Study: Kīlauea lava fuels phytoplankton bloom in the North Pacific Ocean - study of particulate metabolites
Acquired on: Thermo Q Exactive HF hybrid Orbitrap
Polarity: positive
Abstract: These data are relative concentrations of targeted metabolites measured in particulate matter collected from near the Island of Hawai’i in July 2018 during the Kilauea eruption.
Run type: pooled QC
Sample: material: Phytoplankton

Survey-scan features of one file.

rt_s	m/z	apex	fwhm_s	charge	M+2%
755	144.9964	3.5e4	19	-	-
755	407.7476	3.1e4	35	-	-
755	209.0768	5.2e4	9	-	-
756	111.5380	3.5e4	6	-	-
756	95.0495	5.8e4	1	-	-
756	228.1958	3.9e4	3	-	-
757	175.9131	4.9e4	194	-	-
757	131.0350	4.6e4	3	-	-
757	94.5461	1.3e5	10	-	-
758	95.0496	6.2e4	3	-	-
758	102.0425	3.2e4	4	-	-
760	111.0206	5.2e5	23	-	-
760	156.9906	4.1e5	1	-	-
760	139.9879	4.0e5	1	-	-
760	130.5334	3.6e5	378	-	-
760	181.0145	2.9e5	1	-	-
760	215.9800	2.7e5	170	-	-
760	205.0172	2.2e5	271	-	-
760	153.9933	1.8e5	1	-	-
760	215.9833	1.6e5	2	-	-
760	158.9861	1.4e5	1	-	-
760	141.9835	1.2e5	1	-	-
760	183.0100	1.1e5	1	-	-
760	165.9829	9.7e4	567	-	-
760	207.0176	9.7e4	2	-	-
760	211.9876	6.8e4	251	-	-
760	212.9859	6.5e4	3	-	-
760	166.9908	6.5e4	2	-	-
760	195.0200	6.0e4	1	-	-
760	111.5222	5.1e4	6	-	-
760	144.9680	3.4e4	13	-	-
760	102.0917	9.5e4	10	-	-
761	103.9559	2.4e5	17	-	-
761	105.0451	1.0e5	11	-	-
761	95.0495	5.7e4	1	-	-
762	297.2788	1.1e5	3	1	-
762	527.3006	4.1e4	2	-	-
762	102.0418	3.8e4	2	-	-
762	489.2486	3.7e4	2	-	-
762	674.4629	4.6e5	3	1	10
